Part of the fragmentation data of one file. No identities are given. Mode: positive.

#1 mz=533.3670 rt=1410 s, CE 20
m/z 相対強度
51.0002 2.1
89.0287 1.2
133.0857 2.2
141.8316 2.3
171.8163 1.4
184.8972 2.1
247.2857 1.2
271.2784 1.2
275.8770 1.2
352.1479 1.2
480.1526 1.9
512.2690 2.4
533.3673 100.0

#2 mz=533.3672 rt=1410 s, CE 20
m/z 相対強度
71.9931 3.0
72.0717 3.0
89.0598 4.5
90.9767 2.8
133.0862 3.1
237.2674 2.7
286.2053 2.7
337.3727 2.8
364.7698 2.8
375.0860 2.9
415.1668 2.9
437.2235 2.9
480.3027 2.9
533.3672 100.0

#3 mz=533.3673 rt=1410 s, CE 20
m/z 相対強度
60.0485 2.6
89.0599 2.4
108.0537 2.7
133.0861 2.8
154.1153 2.6
253.0790 2.4
303.2293 2.4
348.8461 2.7
375.1146 2.5
409.9619 2.8
421.1261 2.7
455.5266 2.8
479.8869 2.5
533.3675 100.0

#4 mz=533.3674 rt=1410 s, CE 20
m/z 相対強度
78.0348 0.9
85.9168 1.6
133.0861 2.6
208.9445 1.6
257.8655 1.7
314.2744 0.9
399.3746 1.7
454.4977 1.4
458.0677 1.6
483.7171 1.6
533.3670 100.0

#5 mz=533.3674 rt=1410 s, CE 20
m/z 相対強度
83.0576 2.5
89.0597 2.7
168.9487 1.3
186.8690 2.2
238.7575 2.3
331.0389 2.3
341.0678 2.5
354.8440 2.3
391.9009 2.0
470.7074 2.1
533.3671 100.0

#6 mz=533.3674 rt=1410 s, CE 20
m/z 相対強度
89.0598 1.7
130.9222 2.1
139.0538 2.2
181.9402 2.9
198.9211 1.7
200.0392 2.3
219.1224 2.6
246.1334 2.9
272.2108 2.7
307.1651 3.1
364.4494 2.7
427.8122 2.8
507.1317 2.9
533.3672 100.0

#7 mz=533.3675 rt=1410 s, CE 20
m/z 相対強度
61.0125 0.9
89.0598 1.6
103.9361 1.5
178.2263 4.0
215.1132 1.4
238.1864 1.3
405.2214 1.6
453.4228 1.5
505.8390 1.8
515.8710 1.5
520.7581 1.7
533.3670 100.0

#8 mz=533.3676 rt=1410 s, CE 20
m/z 相対強度
66.0633 4.0
80.9479 3.9
89.0596 6.7
90.9767 7.9
95.9917 4.5
133.0860 4.5
171.1859 4.0
293.2103 3.9
327.0018 3.8
355.4272 3.5
362.8885 4.4
418.9749 3.7
461.0558 3.9
533.3671 100.0

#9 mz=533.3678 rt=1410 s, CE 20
m/z 相対強度
89.0599 2.4
97.0232 1.6
133.0860 3.7
181.0956 1.7
196.1931 1.5
197.2505 1.7
309.3003 1.5
331.6689 2.1
340.8773 1.6
403.8975 1.8
446.3814 1.9
467.8144 2.2
514.1430 1.9
533.3671 100.0

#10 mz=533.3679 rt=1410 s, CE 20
m/z 相対強度
115.0260 2.5
133.0861 3.4
173.1230 2.4
173.8276 2.4
178.2301 4.2
226.1745 2.5
274.8036 2.4
346.2008 2.5
346.7993 2.6
437.8363 2.4
484.0379 2.5
494.5222 2.7
525.0847 2.8
533.3671 100.0

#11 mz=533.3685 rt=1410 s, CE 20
m/z 相対強度
57.9202 1.7
89.0599 2.5
133.0860 2.2
136.8438 1.8
159.1959 1.8
189.0912 1.7
215.1399 1.7
227.8709 1.6
414.4268 1.9
462.2548 1.8
533.3672 100.0

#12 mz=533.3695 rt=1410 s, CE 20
m/z 相対強度
59.0137 1.4
61.9879 1.3
63.0871 0.8
133.0858 2.3
270.2153 1.5
294.0704 0.9
328.2343 1.5
352.3376 0.9
392.0361 1.5
397.6988 1.6
533.3672 100.0

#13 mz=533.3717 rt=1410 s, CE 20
m/z 相対強度
70.0189 2.0
76.0999 1.3
82.0634 1.8
85.9328 1.9
125.0583 1.8
133.0860 2.4
148.0303 1.8
189.2170 1.0
370.7180 2.2
381.9897 1.9
404.3574 1.8
533.3672 100.0

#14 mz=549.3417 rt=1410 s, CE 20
m/z 相対強度
98.1257 4.4
119.8340 4.2
137.0446 4.2
227.0626 4.2
327.0413 4.1
327.3459 4.1
369.8648 4.2
405.2773 4.4
410.2961 5.3
438.7101 4.1
455.0110 4.1
484.9130 4.9
491.6785 4.1
549.3409 100.0

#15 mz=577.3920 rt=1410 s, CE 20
m/z 相対強度
89.0596 5.5
127.0451 3.9
133.0860 6.3
178.2271 7.9
220.9343 4.1
223.0760 3.9
288.9227 6.7
355.0708 4.6
379.7103 4.4
425.2325 3.8
427.2561 3.9
455.1680 4.1
531.5580 3.8
577.3922 100.0

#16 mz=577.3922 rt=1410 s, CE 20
m/z 相対強度
80.9480 3.8
85.1216 3.7
89.0599 6.2
133.0859 7.7
139.1369 4.7
158.9200 3.3
210.0194 4.2
220.9344 4.8
262.9241 4.2
288.9225 4.7
355.0689 5.9
394.4211 4.8
485.7364 4.3
577.3924 100.0

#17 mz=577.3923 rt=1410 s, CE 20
m/z 相対強度
73.9538 4.2
80.9480 5.6
89.0598 7.9
91.1182 3.9
133.0856 8.3
144.0579 4.4
197.1191 3.9
288.9216 8.1
336.8215 4.3
355.0706 6.6
386.0288 4.0
419.0040 4.0
496.4830 4.0
577.3923 100.0

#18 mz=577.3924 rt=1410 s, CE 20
m/z 相対強度
67.9870 3.2
89.0599 5.3
120.0827 2.6
133.0862 5.0
177.1122 3.7
178.2256 5.1
232.8293 2.9
247.8057 2.7
349.8699 3.1
367.2949 3.2
421.6642 3.0
437.7237 3.2
455.7518 3.1
577.3934 100.0

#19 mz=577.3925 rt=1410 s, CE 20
m/z 相対強度
65.0311 5.9
80.9478 6.9
87.0441 6.0
89.0597 7.4
133.0862 7.3
149.0829 5.6
177.1123 5.8
239.0948 8.0
288.9232 8.7
292.9763 6.2
355.0707 11.2
492.3795 5.8
527.0298 5.6
577.3930 100.0

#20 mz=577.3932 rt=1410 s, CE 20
m/z 相対強度
79.9639 3.4
89.0599 6.0
103.0577 3.3
112.0208 3.2
129.0565 2.3
129.9425 3.3
133.0860 6.8
134.1016 2.0
136.9756 2.3
209.7661 3.3
269.2136 3.6
495.9003 3.0
544.5485 3.2
577.3931 100.0

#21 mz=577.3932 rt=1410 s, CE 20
m/z 相対強度
55.9820 3.2
80.9478 3.2
133.0857 6.3
179.9379 3.4
236.8163 3.3
269.9110 3.2
288.9221 5.9
302.8936 2.7
365.9119 3.2
416.6526 3.3
434.3397 3.0
470.6986 3.1
558.7416 3.2
577.3923 100.0

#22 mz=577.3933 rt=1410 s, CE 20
m/z 相対強度
89.0599 4.7
133.0860 4.6
177.1126 3.0
187.8119 2.6
190.1151 2.7
272.2989 2.6
320.6884 2.3
321.3788 3.0
404.4046 3.2
417.9521 2.6
423.7660 2.8
454.9020 2.9
470.8966 2.8
577.3932 100.0

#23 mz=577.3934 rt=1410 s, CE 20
m/z 相対強度
70.0373 2.7
89.0598 4.8
133.0858 5.7
152.8098 2.9
218.0308 2.8
246.8178 2.6
287.1396 1.8
339.1637 2.7
341.2002 2.8
372.7760 2.8
408.1384 2.5
459.4838 2.8
504.0888 2.8
577.3932 100.0

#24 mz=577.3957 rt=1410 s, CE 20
m/z 相対強度
51.9873 3.8
54.9469 2.9
80.9479 5.7
89.0597 8.2
123.1257 4.4
133.0859 8.0
159.0290 3.9
284.3550 4.0
288.9218 8.5
289.0240 4.6
300.9612 4.3
319.3156 5.3
345.3882 4.0
577.3924 100.0

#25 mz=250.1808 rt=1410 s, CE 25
m/z 相対強度
58.0654 100.0
84.9599 7.9
178.2262 8.1
189.0441 7.6
194.1262 16.7
198.9330 7.9
209.0488 12.7
224.9276 11.2
226.9296 47.3
226.9551 6.3
227.0593 22.4
227.0959 10.3
227.9264 22.2
229.8927 10.3

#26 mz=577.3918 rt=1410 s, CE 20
m/z 相対強度
89.0595 9.3
102.9742 4.1
129.9628 3.6
133.0860 10.7
193.7876 4.9
233.2459 5.0
245.7727 5.3
288.9229 5.1
299.0251 4.2
371.9362 4.3
577.3921 100.0

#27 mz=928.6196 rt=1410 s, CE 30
m/z 相対強度
57.0645 23.9
71.0803 24.4
87.0389 37.8
89.0545 100.0
121.0598 12.2
133.0810 52.9
227.1961 19.5
233.1856 32.6
264.2645 20.7
277.2120 28.2
286.9862 17.3
298.9798 15.7
341.3010 15.3
345.2069 19.2

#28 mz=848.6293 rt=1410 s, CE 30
m/z 相対強度
57.0287 11.6
59.0443 100.0
71.0808 2.2
87.0394 4.3
89.0550 7.0
99.0759 6.2
101.0915 2.5
115.0709 9.0
117.0865 35.7
133.0815 4.5
157.1180 2.5
175.1286 6.6

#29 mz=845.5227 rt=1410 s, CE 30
m/z 相対強度
80.9429 0.6
87.0392 0.6
89.0547 0.9
184.0688 0.8
264.2645 3.3
283.2597 0.6
845.5220 100.0

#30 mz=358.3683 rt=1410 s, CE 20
m/z 相対強度
358.3683 100.0

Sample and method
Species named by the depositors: Homo sapiens
Title: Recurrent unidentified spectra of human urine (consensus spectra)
